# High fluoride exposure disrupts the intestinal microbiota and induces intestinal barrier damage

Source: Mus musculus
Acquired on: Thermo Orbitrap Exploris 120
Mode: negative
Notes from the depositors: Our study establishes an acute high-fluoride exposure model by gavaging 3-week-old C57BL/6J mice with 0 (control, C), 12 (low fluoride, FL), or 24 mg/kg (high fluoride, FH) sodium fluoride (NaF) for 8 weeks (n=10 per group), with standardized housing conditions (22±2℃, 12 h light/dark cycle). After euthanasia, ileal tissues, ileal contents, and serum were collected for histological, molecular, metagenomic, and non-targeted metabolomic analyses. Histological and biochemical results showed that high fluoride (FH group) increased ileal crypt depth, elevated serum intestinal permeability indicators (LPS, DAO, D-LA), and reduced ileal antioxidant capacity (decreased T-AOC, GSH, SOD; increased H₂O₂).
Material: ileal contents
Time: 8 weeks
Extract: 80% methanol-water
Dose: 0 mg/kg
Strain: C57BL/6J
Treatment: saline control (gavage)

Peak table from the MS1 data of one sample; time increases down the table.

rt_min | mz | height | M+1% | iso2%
7.31 | 100.906 | 5.0e5 | - | -
7.31 | 483.278 | 2.2e6 | 41 | -
7.31 | 689.521 | 1.9e6 | 42 | 11
7.31 | 916.669 | 1.8e6 | 73 | 34
7.31 | 165.019 | 1.5e6 | - | -
7.31 | 700.608 | 1.3e6 | 62 | 21
7.31 | 442.166 | 1.2e6 | 28 | -
7.31 | 614.492 | 8.8e5 | - | -
7.31 | 248.960 | 6.2e5 | - | -
7.31 | 328.903 | 5.8e5 | - | -
7.31 | 573.452 | 5.1e5 | - | -
7.31 | 443.246 | 5.1e5 | - | -
7.31 | 100.941 | 4.8e5 | - | -
7.32 | 594.395 | 2.5e6 | 44 | -
7.32 | 128.928 | 1.6e6 | - | -
7.32 | 574.451 | 1.6e6 | 37 | -
7.32 | 100.938 | 1.4e6 | - | -
7.32 | 616.461 | 1.4e6 | 44 | 11
7.32 | 230.053 | 9.5e5 | - | -
7.32 | 187.047 | 8.2e5 | - | -
7.32 | 944.863 | 7.3e5 | 76 | 29
7.32 | 84.939 | 7.3e5 | - | -
7.32 | 416.074 | 7.0e5 | - | -
7.32 | 358.160 | 6.4e5 | - | -
7.32 | 817.501 | 6.2e5 | - | -
7.32 | 133.923 | 5.7e5 | - | -
7.32 | 528.319 | 5.7e5 | - | -
7.32 | 418.071 | 5.2e5 | - | -
7.32 | 726.624 | 4.8e5 | - | -
7.32 | 660.429 | 4.6e5 | 47 | -
7.32 | 463.288 | 4.4e5 | - | -
7.32 | 118.927 | 2.7e6 | - | -
7.32 | 476.278 | 1.3e6 | 16 | -
7.32 | 479.278 | 9.1e5 | 24 | -
7.32 | 452.277 | 9.1e5 | - | -
7.32 | 187.941 | 8.4e5 | - | -
7.32 | 588.466 | 7.3e5 | - | -
7.32 | 469.257 | 6.7e5 | - | -
7.32 | 728.639 | 6.6e5 | 54 | -
7.32 | 100.960 | 5.3e5 | - | -
7.32 | 637.431 | 5.1e5 | - | -
7.32 | 195.997 | 4.9e5 | - | -
7.32 | 83.931 | 4.4e5 | - | -
7.32 | 100.908 | 4.4e5 | - | -
7.33 | 100.929 | 1.4e6 | - | -
7.33 | 376.128 | 1.4e6 | - | -
7.33 | 375.133 | 8.7e5 | - | -
7.33 | 113.926 | 8.5e5 | - | -
7.33 | 100.939 | 7.9e5 | - | -
7.33 | 232.931 | 6.2e5 | - | -
7.33 | 215.033 | 5.6e5 | - | -
7.33 | 194.905 | 5.5e5 | - | -
7.33 | 307.158 | 4.9e5 | - | -
7.33 | 891.696 | 4.4e5 | - | -
7.33 | 680.444 | 1.6e6 | - | -
7.33 | 607.197 | 8.1e5 | 33 | -
7.33 | 676.446 | 6.1e5 | - | -
7.33 | 100.927 | 6.0e5 | - | -
7.33 | 341.305 | 5.6e5 | - | -
7.33 | 615.495 | 4.6e5 | - | -
7.34 | 99.926 | 1.4e6 | - | -
7.34 | 419.256 | 8.1e5 | - | -
7.34 | 255.232 | 5.7e5 | - | -
7.34 | 100.929 | 1.1e6 | - | -
7.35 | 374.131 | 3.6e6 | - | -
7.35 | 607.421 | 1.6e6 | 47 | 15
7.35 | 100.930 | 8.7e5 | - | -
7.35 | 144.917 | 5.9e5 | - | -
7.35 | 257.856 | 5.9e5 | 22 | -
7.36 | 144.931 | 6.2e5 | - | -
7.38 | 260.916 | 1.1e6 | - | -
7.38 | 262.911 | 4.9e5 | - | -
7.38 | 403.163 | 1.4e6 | 26 | 37
7.38 | 292.854 | 4.8e5 | - | -
7.39 | 551.093 | 2.1e6 | 24 | 77
7.39 | 408.846 | 1.2e6 | - | -
7.39 | 410.841 | 8.4e5 | - | -
7.39 | 136.894 | 4.5e5 | - | -
7.39 | 701.020 | 1.1e6 | 27 | 52
7.39 | 330.830 | 1.1e6 | - | -
7.39 | 332.826 | 1.0e6 | - | -
7.39 | 699.024 | 9.5e5 | 27 | -
7.39 | 196.922 | 6.1e5 | - | -
7.39 | 150.934 | 6.0e5 | - | -
7.39 | 555.085 | 5.8e5 | 25 | -
7.40 | 148.939 | 1.6e6 | - | -
7.40 | 104.929 | 1.4e6 | - | -
7.40 | 130.939 | 6.2e5 | - | -
7.40 | 558.772 | 5.2e5 | - | -
7.40 | 102.933 | 3.0e6 | - | -
7.40 | 638.715 | 1.8e6 | 21 | 72
7.40 | 636.719 | 1.3e6 | 19 | -
7.40 | 494.778 | 1.2e6 | 15 | 31
7.40 | 296.869 | 7.1e5 | - | -
7.40 | 642.709 | 7.0e5 | 21 | 38
7.40 | 298.865 | 6.3e5 | - | -
7.40 | 442.779 | 5.4e5 | - | -
7.40 | 334.822 | 4.9e5 | - | -
7.40 | 480.756 | 4.7e5 | - | -
7.40 | 150.916 | 4.7e5 | - | -
7.41 | 366.784 | 1.6e6 | - | -
7.41 | 626.224 | 1.5e6 | 35 | 36
7.41 | 337.862 | 1.2e6 | - | -
7.41 | 516.710 | 6.8e5 | 19 | 46
7.41 | 514.713 | 5.8e5 | - | -
7.41 | 90.933 | 5.4e5 | - | -
7.41 | 91.004 | 1.9e6 | - | -
7.41 | 322.886 | 1.8e6 | - | -
7.41 | 368.779 | 1.1e6 | 18 | 41
7.41 | 470.816 | 8.6e5 | - | -
7.41 | 480.308 | 8.4e5 | 25 | -
7.41 | 351.867 | 6.8e5 | 17 | 47
7.41 | 472.812 | 6.2e5 | - | -
7.41 | 324.882 | 5.9e5 | - | -
7.41 | 357.849 | 4.5e5 | - | -
7.42 | 174.956 | 1.9e6 | - | -
7.42 | 174.864 | 1.7e6 | - | -
7.42 | 362.874 | 1.3e6 | 24 | 9
7.42 | 220.849 | 7.2e5 | - | -
7.42 | 189.931 | 6.3e5 | - | -
7.42 | 323.872 | 5.3e5 | - | -
7.42 | 384.160 | 2.1e6 | 24 | -
7.42 | 218.853 | 1.9e6 | - | -
7.42 | 486.789 | 1.3e6 | - | -
7.42 | 176.859 | 6.5e5 | - | -
7.43 | 129.936 | 2.9e6 | - | -
7.43 | 478.293 | 1.2e6 | 24 | -
7.43 | 174.926 | 4.9e5 | - | -
7.43 | 320.886 | 4.6e5 | - | -
7.43 | 438.784 | 1.4e6 | 17 | 49
7.43 | 496.267 | 1.2e6 | 26 | -
7.44 | 121.999 | 1.5e6 | - | -
7.44 | 484.789 | 6.3e5 | - | -
7.44 | 526.305 | 7.3e5 | 21 | -
7.44 | 149.994 | 6.4e5 | - | -
7.44 | 311.168 | 5.6e5 | - | -
7.44 | 810.550 | 5.1e5 | - | -
7.44 | 607.197 | 4.6e5 | 26 | -
7.44 | 464.709 | 5.2e5 | - | -
7.44 | 364.783 | 5.0e5 | - | -
7.45 | 624.224 | 1.7e6 | 35 | -
7.46 | 436.784 | 4.5e5 | - | -
7.47 | 257.856 | 1.3e6 | - | -
7.47 | 494.789 | 9.7e5 | 23 | -
7.47 | 288.858 | 1.2e6 | 12 | -
7.47 | 244.848 | 8.2e5 | - | -
7.47 | 161.913 | 5.8e5 | - | -
7.48 | 314.783 | 1.5e6 | 19 | -
7.48 | 514.284 | 1.4e6 | 28 | -
7.48 | 201.859 | 1.2e6 | - | -
7.48 | 462.708 | 8.2e5 | 30 | -
7.48 | 299.776 | 7.9e5 | - | -
7.48 | 434.713 | 6.3e5 | 44 | 41
7.48 | 199.851 | 3.1e6 | 25 | 6
7.48 | 416.703 | 2.4e6 | 39 | 23
7.48 | 217.854 | 2.2e6 | - | -
7.48 | 234.820 | 2.1e6 | - | -
7.48 | 246.863 | 1.6e6 | - | -
7.48 | 214.859 | 1.1e6 | - | -
7.48 | 346.579 | 1.0e6 | 47 | -
7.48 | 236.817 | 7.6e5 | - | -
7.48 | 414.708 | 6.1e5 | 30 | -
7.48 | 198.864 | 5.5e5 | - | -
7.48 | 488.633 | 4.6e5 | 45 | 47
7.49 | 91.004 | 2.8e6 | - | -
7.49 | 136.891 | 1.2e6 | - | -
7.49 | 253.793 | 5.5e5 | - | -
7.49 | 280.622 | 4.9e5 | - | -
7.49 | 433.705 | 4.9e5 | - | -
7.49 | 235.827 | 4.7e5 | - | -
7.49 | 227.900 | 4.6e5 | - | -
7.49 | 256.846 | 4.6e5 | - | -
7.49 | 261.851 | 2.7e6 | - | -
7.49 | 305.124 | 1.0e6 | 32 | -
7.49 | 306.749 | 7.9e5 | - | -
7.50 | 280.824 | 1.3e6 | - | -
7.50 | 197.808 | 1.2e6 | - | -
7.50 | 195.811 | 8.2e5 | - | -
7.50 | 153.868 | 5.9e5 | - | -
7.50 | 163.897 | 1.9e6 | - | -
7.50 | 199.805 | 5.5e5 | - | -
7.51 | 119.907 | 1.1e6 | - | -
7.51 | 466.794 | 8.1e5 | 26 | -
7.51 | 407.780 | 7.1e5 | 22 | 14
7.51 | 165.894 | 6.5e5 | - | -
7.52 | 294.601 | 1.0e6 | 27 | -
7.52 | 287.611 | 9.6e5 | 31 | -
7.52 | 362.783 | 5.1e5 | - | -
7.53 | 102.949 | 8.4e5 | - | -
7.53 | 295.609 | 2.0e6 | 29 | -
7.53 | 334.863 | 4.5e5 | - | -
7.54 | 199.996 | 2.9e6 | 17 | -
7.54 | 297.615 | 2.9e6 | 29 | -
7.54 | 207.994 | 2.1e6 | 19 | -
7.54 | 286.603 | 4.7e5 | 30 | -
7.54 | 594.241 | 2.0e6 | 31 | 12
7.54 | 656.714 | 4.9e5 | - | -
7.54 | 213.976 | 4.4e5 | - | -
7.55 | 336.858 | 3.4e6 | - | -
7.55 | 694.165 | 6.7e5 | 35 | -
